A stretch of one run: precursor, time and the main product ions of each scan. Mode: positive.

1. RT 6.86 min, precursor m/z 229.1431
ms2 <- data.frame(mz = c(211.1192, 147.0787, 129.0741, 193.1377, 111.1145, 211.7881, 141.0989, 101.1224, 183.0411, 185.1176, 201.1675, 197.1553, 169.1307, 142.1765, 187.0988, 102.1375),
  intensity = c(100, 40, 32, 11, 7, 5, 4, 3, 2, 2, 2, 2, 1, 1, 1, 1))

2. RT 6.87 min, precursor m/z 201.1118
ms2 <- data.frame(mz = c(183.0931, 129.0830, 111.1133, 147.0897, 157.0242, 101.0982, 155.0229, 169.1289, 173.0081, 165.1324, 159.1244, 102.1307, 141.1825),
  intensity = c(100, 95, 29, 6, 5, 5, 4, 4, 3, 3, 2, 1, 1))

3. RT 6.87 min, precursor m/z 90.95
ms2 <- data.frame(mz = c(73.0109, 59.0509, 61.0817, 73.9696, 75.0540),
  intensity = c(100, 51, 22, 6, 4))

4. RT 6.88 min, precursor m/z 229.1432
ms2 <- data.frame(mz = c(211.1254, 147.0938, 129.0806, 193.1007, 111.0885, 141.1124, 83.1115, 200.9426, 183.0454, 197.0605, 142.1844, 185.1065, 187.0869, 173.0883, 117.1139, 169.0650, 212.0552),
  intensity = c(100, 41, 31, 13, 6, 4, 4, 2, 2, 2, 2, 2, 2, 1, 1, 1, 1))

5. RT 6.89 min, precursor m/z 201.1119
ms2 <- data.frame(mz = c(183.0874, 129.0506, 111.0777, 147.1687, 157.0049, 169.0940, 154.9688, 173.0455, 88.1242, 165.0890, 145.1369, 153.0746, 159.0844, 158.0914, 141.1623, 137.1287),
  intensity = c(100, 96, 30, 7, 7, 4, 4, 4, 3, 2, 2, 2, 2, 1, 1, 1))

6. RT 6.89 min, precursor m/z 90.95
ms2 <- data.frame(mz = c(73.0648, 59.0269, 74.0601, 61.0548, 55.0595),
  intensity = c(100, 39, 13, 8, 1))

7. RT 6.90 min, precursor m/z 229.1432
ms2 <- data.frame(mz = c(211.1090, 147.0685, 129.0601, 193.0768, 111.0608, 83.0837, 88.0985, 101.1030, 183.0786, 197.0154, 201.0695, 117.1512, 185.0977, 187.0656, 142.1336, 169.1008, 102.1208),
  intensity = c(100, 41, 33, 13, 6, 5, 4, 3, 3, 2, 2, 2, 1, 1, 1, 1, 1))

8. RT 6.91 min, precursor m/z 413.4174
ms2 <- data.frame(mz = c(301.1981, 395.3450, 367.2408, 302.1872, 381.3324, 369.2535, 367.9788, 188.9541, 337.3051, 370.2100, 396.1643, 339.3387, 170.9978, 377.3114, 269.1354, 287.1385, 325.2218, 241.1349, 404.6572, 323.0120, 329.3361, 382.0614),
  intensity = c(100, 27, 24, 17, 13, 13, 11, 10, 9, 8, 7, 6, 4, 4, 4, 4, 4, 3, 3, 3, 3, 3))

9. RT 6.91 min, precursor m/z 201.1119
ms2 <- data.frame(mz = c(183.0876, 129.0613, 111.0909, 147.0443, 157.0092, 169.0294, 172.9666, 101.0936, 155.0155, 88.1142, 165.0914, 145.0990, 153.0943, 159.0972, 119.1555, 157.9903),
  intensity = c(100, 93, 30, 7, 7, 4, 4, 4, 4, 3, 3, 2, 2, 2, 1, 1))

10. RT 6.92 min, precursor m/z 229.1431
ms2 <- data.frame(mz = c(211.1328, 147.0683, 129.0659, 193.0973, 111.0921, 88.0870, 141.0898, 185.1184, 183.0134, 197.0161, 101.0790, 71.0397, 187.1072, 169.1152, 201.0169, 142.1263, 173.1454),
  intensity = c(100, 39, 33, 13, 7, 4, 4, 2, 2, 2, 2, 2, 1, 1, 1, 1, 1))

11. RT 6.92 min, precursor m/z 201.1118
ms2 <- data.frame(mz = c(183.1021, 129.0933, 111.0873, 147.1116, 157.0039, 88.1205, 155.0289, 169.0434, 101.1304, 173.0846, 165.1215, 159.1445, 153.1190, 145.1369, 141.1567, 158.0690),
  intensity = c(100, 91, 28, 7, 7, 5, 4, 4, 4, 3, 3, 2, 2, 2, 1, 1))

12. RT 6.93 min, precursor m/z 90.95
ms2 <- data.frame(mz = c(73.0832, 59.1073, 72.1395, 61.1642, 63.1165, 74.0170, 62.1161, 75.1434, 57.1529, 81.0689),
  intensity = c(100, 50, 35, 21, 15, 13, 6, 4, 3, 1))

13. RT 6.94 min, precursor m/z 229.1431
ms2 <- data.frame(mz = c(211.0999, 147.0663, 129.0466, 193.0973, 111.0688, 141.1559, 83.1037, 211.7546, 88.1009, 101.1214, 183.0798, 185.0814, 201.0065, 173.2067, 142.1867, 187.2042, 117.1220, 103.1236, 197.0419),
  intensity = c(100, 38, 33, 12, 6, 4, 4, 3, 3, 3, 2, 2, 2, 1, 1, 1, 1, 1, 1))

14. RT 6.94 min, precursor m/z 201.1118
ms2 <- data.frame(mz = c(183.0956, 129.0850, 111.1132, 157.0191, 147.0988, 88.1209, 155.0350, 169.0763, 101.1274, 165.1152, 173.0526, 153.0761, 145.1577, 158.0615),
  intensity = c(100, 95, 29, 7, 7, 5, 4, 4, 4, 3, 2, 2, 1, 1))

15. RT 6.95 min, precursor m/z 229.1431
ms2 <- data.frame(mz = c(211.1418, 147.0721, 129.0771, 193.1042, 111.0743, 141.1573, 185.0467, 197.0764, 182.9510, 201.2339, 187.0661, 169.0887, 89.0981, 117.1321, 142.1583),
  intensity = c(100, 38, 30, 12, 6, 4, 2, 2, 2, 1, 1, 1, 1, 1, 1))

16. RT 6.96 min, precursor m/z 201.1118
ms2 <- data.frame(mz = c(183.1106, 129.0504, 111.0869, 147.0488, 156.9761, 101.1077, 154.9996, 169.0292, 165.1621, 173.0204, 153.0713, 159.0971, 145.0787, 127.0627),
  intensity = c(100, 98, 27, 7, 6, 4, 4, 4, 3, 3, 2, 2, 2, 1))

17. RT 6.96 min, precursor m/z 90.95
ms2 <- data.frame(mz = c(73.0364, 59.0803, 62.0843, 61.0121, 74.0291, 54.9596),
  intensity = c(100, 24, 21, 19, 6, 2))

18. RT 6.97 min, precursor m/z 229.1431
ms2 <- data.frame(mz = c(211.1022, 147.0785, 129.0583, 193.1052, 111.1509, 141.0980, 211.7827, 88.1130, 101.0520, 117.0933, 183.0289, 196.9965, 71.0937, 201.0364, 142.0615, 169.1051, 185.0164, 89.1102, 187.1824, 173.1606),
  intensity = c(100, 42, 34, 12, 6, 4, 4, 3, 3, 2, 2, 2, 2, 2, 2, 2, 2, 1, 1, 1))

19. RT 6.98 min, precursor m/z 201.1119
ms2 <- data.frame(mz = c(183.1195, 129.0998, 111.0534, 157.0092, 147.0703, 88.0880, 173.1140, 154.9948, 101.1170, 165.1293, 169.1352, 159.0779, 153.0775, 145.0931, 183.9385, 141.1119, 158.0397),
  intensity = c(100, 96, 26, 7, 6, 5, 4, 4, 4, 4, 3, 2, 2, 2, 2, 1, 1))

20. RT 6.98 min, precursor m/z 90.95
ms2 <- data.frame(mz = c(72.9975, 59.0773, 72.0880, 62.0749, 73.9696, 63.0956, 80.0125, 64.9457, 58.0207),
  intensity = c(100, 41, 29, 20, 14, 7, 4, 3, 1))

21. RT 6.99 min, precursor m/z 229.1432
ms2 <- data.frame(mz = c(211.1706, 147.0698, 129.0971, 193.1184, 111.0851, 141.1034, 101.1377, 197.1044, 183.1228, 142.1187, 103.1336, 117.0948, 185.1692, 201.1244, 187.1064),
  intensity = c(100, 39, 31, 11, 6, 5, 3, 2, 2, 2, 1, 1, 1, 1, 1))

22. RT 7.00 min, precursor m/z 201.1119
ms2 <- data.frame(mz = c(129.0750, 183.0800, 111.1199, 147.0725, 156.9738, 101.1239, 155.1522, 169.0096, 165.1916, 173.1239, 153.0763, 159.1753, 183.9307, 158.0880, 141.1251),
  intensity = c(100, 99, 31, 6, 6, 4, 4, 4, 3, 3, 2, 2, 1, 1, 1))

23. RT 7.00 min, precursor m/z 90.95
ms2 <- data.frame(mz = c(73.0682, 72.0719, 59.0412, 74.0381, 58.0298, 70.9301),
  intensity = c(100, 25, 21, 8, 4, 3))

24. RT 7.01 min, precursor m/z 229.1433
ms2 <- data.frame(mz = c(211.1575, 147.0895, 129.0882, 193.1248, 111.0803, 141.1707, 83.0991, 101.1154, 185.0499, 182.9530, 197.0481, 201.0815, 142.1259, 173.2043, 117.1550, 89.1267, 187.1049, 169.0939),
  intensity = c(100, 42, 34, 12, 7, 5, 5, 3, 2, 2, 2, 2, 1, 1, 1, 1, 1, 1))

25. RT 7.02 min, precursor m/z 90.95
ms2 <- data.frame(mz = c(73.0234, 59.0312, 74.0670, 61.0907, 62.9231),
  intensity = c(100, 24, 16, 14, 6))

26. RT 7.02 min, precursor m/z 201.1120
ms2 <- data.frame(mz = c(183.0984, 129.0746, 111.0618, 147.0740, 156.9846, 88.1210, 155.0608, 101.0990, 169.0262, 173.0751, 165.0681, 145.1774, 153.0230, 158.0231, 159.0951, 141.0184),
  intensity = c(100, 95, 27, 6, 5, 4, 4, 3, 3, 2, 2, 2, 2, 1, 1, 1))

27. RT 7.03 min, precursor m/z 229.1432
ms2 <- data.frame(mz = c(211.1404, 147.0906, 129.0840, 193.1368, 111.0860, 141.1180, 183.0544, 185.1697, 197.0379, 201.0950, 187.1178, 169.0449),
  intensity = c(100, 40, 33, 11, 6, 3, 2, 2, 2, 1, 1, 1))

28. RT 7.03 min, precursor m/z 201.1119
ms2 <- data.frame(mz = c(183.1267, 129.1154, 111.1406, 157.0464, 147.1577, 155.0334, 169.0872, 173.0923, 145.1155, 153.1286, 159.1374, 183.9918),
  intensity = c(100, 95, 30, 7, 7, 4, 3, 3, 2, 2, 2, 1))

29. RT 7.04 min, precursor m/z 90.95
ms2 <- data.frame(mz = c(73.0670, 59.0694, 62.0814, 61.0613, 62.9552, 79.0716, 73.9463, 64.9830),
  intensity = c(100, 30, 22, 10, 6, 4, 3, 2))

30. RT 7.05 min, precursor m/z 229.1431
ms2 <- data.frame(mz = c(211.1317, 147.0755, 129.0950, 193.0982, 111.0968, 141.1176, 101.1366, 197.1037, 71.0980, 183.0146, 142.1793, 185.1023, 187.1895, 201.1252, 103.1219, 89.0998),
  intensity = c(100, 37, 31, 11, 5, 4, 2, 2, 2, 2, 2, 1, 1, 1, 1, 1))

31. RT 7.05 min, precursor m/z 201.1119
ms2 <- data.frame(mz = c(129.0597, 183.0605, 111.1044, 147.0602, 156.9909, 101.1045, 155.1022, 169.0761, 88.1206, 165.0778, 145.0629, 153.1780, 173.0728, 183.8766, 159.2033, 137.1705, 158.1114),
  intensity = c(100, 98, 29, 7, 5, 4, 4, 3, 3, 3, 2, 2, 2, 2, 1, 1, 1))

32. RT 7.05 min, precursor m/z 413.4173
ms2 <- data.frame(mz = c(301.2393, 395.4695, 367.2724, 369.3446, 302.2034, 340.3819, 381.3895, 368.1131, 337.3220, 189.0194, 171.0027, 287.1570, 377.2396, 339.2508, 370.2372, 357.4188, 323.4028, 243.1642, 354.1181, 315.3364, 353.1623, 336.3664),
  intensity = c(100, 28, 21, 20, 15, 14, 12, 10, 8, 8, 6, 6, 5, 5, 4, 4, 4, 3, 3, 3, 3, 3))

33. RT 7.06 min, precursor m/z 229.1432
ms2 <- data.frame(mz = c(211.1554, 147.0546, 129.0715, 193.1101, 111.0900, 83.1148, 141.1005, 88.1178, 183.0362, 185.1212, 201.1270, 197.0228, 142.1314, 117.1395, 102.1266, 71.0781, 187.0861, 173.0669),
  intensity = c(100, 37, 30, 12, 5, 4, 4, 4, 2, 2, 2, 2, 1, 1, 1, 1, 1, 1))

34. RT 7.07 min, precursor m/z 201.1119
ms2 <- data.frame(mz = c(183.1075, 129.0930, 111.1136, 147.1158, 157.0197, 88.1191, 155.0166, 165.1428, 173.0493, 169.1283, 153.1499, 159.1640, 145.0962, 70.0918, 184.0523),
  intensity = c(100, 95, 30, 7, 6, 5, 4, 3, 3, 3, 2, 2, 2, 1, 1))

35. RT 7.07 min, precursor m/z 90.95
ms2 <- data.frame(mz = c(73.0242, 59.0527, 62.0440, 73.9480, 79.0761, 57.0552),
  intensity = c(100, 36, 12, 11, 3, 1))

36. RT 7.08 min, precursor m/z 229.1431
ms2 <- data.frame(mz = c(211.1129, 147.0552, 129.0731, 193.1078, 111.0804, 141.1022, 83.1105, 88.0848, 184.9362, 101.0814, 183.0396, 201.0671, 196.9723, 187.1100, 142.1566, 173.1331),
  intensity = c(100, 36, 32, 11, 7, 5, 4, 3, 3, 3, 2, 2, 2, 2, 1, 1))

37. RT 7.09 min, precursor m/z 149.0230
ms2 <- data.frame(mz = c(120.9947, 131.0503, 107.0835, 131.9639, 93.1155, 105.0020, 81.0788, 132.9722, 119.0346, 116.9908, 106.0464, 103.0764, 122.0401, 120.1055, 129.0264),
  intensity = c(100, 78, 15, 13, 12, 8, 4, 4, 3, 3, 2, 2, 2, 2, 1))

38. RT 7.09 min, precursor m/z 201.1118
ms2 <- data.frame(mz = c(183.0815, 129.0765, 111.0732, 147.0663, 157.0622, 155.0879, 173.0941, 169.0638, 101.1334, 165.1044, 159.0941, 153.0871, 145.0849, 119.1224, 156.1237),
  intensity = c(100, 96, 29, 6, 5, 3, 3, 3, 3, 2, 2, 2, 1, 1, 1))

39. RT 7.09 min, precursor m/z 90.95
ms2 <- data.frame(mz = c(73.0251, 59.0538, 72.0781, 62.0511, 61.0530, 58.0800, 60.0782, 74.0344, 79.0251, 82.0878),
  intensity = c(100, 32, 24, 15, 12, 5, 4, 3, 2, 1))

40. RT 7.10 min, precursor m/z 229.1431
ms2 <- data.frame(mz = c(211.1408, 147.0979, 129.0693, 193.1540, 111.1085, 141.1037, 101.1124, 183.0318, 201.0398, 197.1134, 187.0874, 173.2147, 185.1542),
  intensity = c(100, 40, 31, 11, 6, 4, 3, 2, 2, 2, 1, 1, 1))

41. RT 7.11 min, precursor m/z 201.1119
ms2 <- data.frame(mz = c(183.0950, 129.0619, 111.0859, 147.0663, 156.9932, 101.1195, 155.0004, 88.0986, 173.0528, 165.1731, 169.0327, 153.0859, 159.1478, 145.1364),
  intensity = c(100, 96, 27, 7, 6, 4, 4, 4, 4, 3, 3, 2, 2, 2))

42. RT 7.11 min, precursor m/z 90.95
ms2 <- data.frame(mz = c(73.0462, 73.9258, 81.0756, 83.9995),
  intensity = c(100, 7, 3, 2))

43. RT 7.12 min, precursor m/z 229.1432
ms2 <- data.frame(mz = c(211.1200, 147.0188, 129.0705, 193.0873, 111.1514, 141.0805, 83.1011, 88.1213, 183.0612, 185.1547, 197.0087, 201.1136, 71.0575, 187.1080, 142.0694),
  intensity = c(100, 39, 32, 11, 6, 5, 4, 3, 2, 2, 2, 2, 1, 1, 1))

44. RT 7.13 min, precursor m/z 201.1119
ms2 <- data.frame(mz = c(183.0704, 129.0591, 111.0643, 147.0766, 156.9819, 88.1045, 101.0837, 155.0009, 168.9973, 165.0963, 173.0622, 159.1223, 153.1381, 145.0707, 141.1053),
  intensity = c(100, 98, 29, 7, 7, 4, 4, 4, 3, 3, 2, 2, 2, 2, 1))

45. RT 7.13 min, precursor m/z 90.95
ms2 <- data.frame(mz = c(58.9992, 62.0359, 60.9763, 63.0701, 73.9788, 79.0569),
  intensity = c(100, 42, 32, 23, 17, 10))

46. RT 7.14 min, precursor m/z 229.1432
ms2 <- data.frame(mz = c(211.1372, 147.0850, 129.0872, 193.1152, 111.1107, 183.1113, 201.0999, 184.9141, 173.2059, 197.1707, 117.1547, 187.2315, 169.1593, 212.0182),
  intensity = c(100, 37, 33, 11, 6, 3, 2, 2, 2, 1, 1, 1, 1, 1))

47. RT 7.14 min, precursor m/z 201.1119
ms2 <- data.frame(mz = c(183.0783, 129.0426, 111.0595, 157.0193, 147.0530, 101.1239, 154.9753, 173.0494, 88.1026, 169.0774, 165.0921, 153.0767, 145.0786, 159.0924, 158.0924),
  intensity = c(100, 98, 29, 7, 7, 5, 4, 3, 3, 3, 3, 2, 2, 2, 1))

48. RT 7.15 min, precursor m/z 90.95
ms2 <- data.frame(mz = c(73.0096, 58.9721, 72.1043, 61.0374, 63.0704, 73.9121, 82.0277, 79.0058, 81.0773, 79.9479),
  intensity = c(100, 48, 30, 14, 12, 8, 5, 4, 3, 1))

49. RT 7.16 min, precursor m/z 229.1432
ms2 <- data.frame(mz = c(211.1036, 147.0750, 129.0814, 193.1427, 111.1030, 141.1320, 88.1254, 211.7549, 101.1184, 185.1166, 201.1683, 183.0298, 71.0879, 117.1157, 89.1114, 142.1063, 197.0299),
  intensity = c(100, 37, 34, 10, 6, 4, 4, 4, 3, 2, 2, 2, 2, 1, 1, 1, 1))

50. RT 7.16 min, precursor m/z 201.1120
ms2 <- data.frame(mz = c(183.0601, 129.0398, 111.0831, 147.0587, 156.9860, 101.0915, 154.9843, 165.1029, 88.1182, 173.0538, 169.1663, 153.0883, 159.1129, 145.1463, 157.9810),
  intensity = c(100, 95, 28, 6, 5, 5, 4, 3, 3, 3, 3, 2, 2, 1, 1))

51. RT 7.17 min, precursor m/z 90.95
ms2 <- data.frame(mz = c(73.0027, 72.0680, 61.0441, 74.0233, 55.0774, 71.0736),
  intensity = c(100, 27, 7, 6, 3, 1))

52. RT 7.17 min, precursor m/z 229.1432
ms2 <- data.frame(mz = c(211.1562, 147.1032, 129.0970, 193.0975, 111.1082, 141.0972, 88.1040, 101.1286, 201.0339, 185.0929, 183.1079, 173.1710, 187.1171, 142.1187, 169.0397, 211.9201, 197.1581),
  intensity = c(100, 38, 31, 11, 6, 4, 3, 3, 2, 2, 2, 1, 1, 1, 1, 1, 1))

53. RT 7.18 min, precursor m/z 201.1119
ms2 <- data.frame(mz = c(183.1220, 129.0706, 111.1233, 147.1008, 156.9962, 155.0505, 169.0655, 173.1164, 165.1321, 153.1175, 145.1012, 159.1255, 141.1721, 184.0417, 158.1200),
  intensity = c(100, 96, 29, 6, 6, 4, 4, 3, 3, 2, 2, 2, 1, 1, 1))

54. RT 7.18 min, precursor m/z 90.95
ms2 <- data.frame(mz = c(73.0463, 73.9911, 79.0854, 75.0766, 63.0650),
  intensity = c(100, 6, 5, 4, 3))

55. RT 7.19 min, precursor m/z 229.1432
ms2 <- data.frame(mz = c(211.1355, 147.0672, 129.0646, 193.1644, 111.0713, 141.1025, 88.1039, 101.1022, 183.0580, 201.1946, 197.0444, 185.0358, 142.1425, 117.1254, 102.1290, 173.1558, 187.1020),
  intensity = c(100, 40, 31, 12, 6, 5, 4, 2, 2, 2, 2, 1, 1, 1, 1, 1, 1))

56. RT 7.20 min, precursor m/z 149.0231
ms2 <- data.frame(mz = c(121.0083, 131.0173, 93.0701, 132.0000, 104.9884, 133.0580, 119.0708, 105.9585, 103.0562, 117.0652, 113.0841, 79.1131),
  intensity = c(100, 73, 11, 9, 7, 5, 3, 2, 2, 2, 2, 1))

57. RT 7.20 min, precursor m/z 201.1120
ms2 <- data.frame(mz = c(183.1123, 129.0554, 111.0907, 156.9803, 147.0483, 88.1128, 154.9979, 101.1334, 169.0310, 172.9540, 165.0613, 153.1024, 145.0790, 159.0646, 183.9661, 158.0281),
  intensity = c(100, 94, 27, 7, 6, 5, 4, 4, 3, 3, 3, 2, 2, 2, 1, 1))

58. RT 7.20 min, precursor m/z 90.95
ms2 <- data.frame(mz = c(73.0407, 59.0689, 62.0726, 61.0132, 63.0831, 74.0000, 79.0986),
  intensity = c(100, 39, 19, 17, 7, 5, 4))

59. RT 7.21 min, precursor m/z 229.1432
ms2 <- data.frame(mz = c(211.1186, 147.0676, 129.0593, 193.1402, 111.1393, 83.1044, 71.0626, 182.9751, 197.1559, 187.1555, 201.0609, 185.0978, 117.0775, 142.0223),
  intensity = c(100, 37, 33, 10, 6, 4, 2, 2, 2, 2, 1, 1, 1, 1))

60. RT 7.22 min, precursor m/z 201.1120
ms2 <- data.frame(mz = c(183.0996, 129.0956, 111.1064, 147.0514, 157.0151, 101.1307, 155.0506, 169.0533, 159.0893, 153.1772, 173.1742, 141.1165),
  intensity = c(100, 96, 29, 7, 6, 4, 3, 3, 2, 2, 2, 1))

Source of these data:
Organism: Homo sapiens
Mass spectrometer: LTQ Orbitrap Velos (Thermo Scientific)
Study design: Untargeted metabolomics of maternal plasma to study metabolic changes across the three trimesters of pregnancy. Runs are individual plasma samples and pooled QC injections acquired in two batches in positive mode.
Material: maternal plasma
Data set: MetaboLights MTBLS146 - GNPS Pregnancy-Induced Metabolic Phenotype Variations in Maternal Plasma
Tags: Homo sapiens
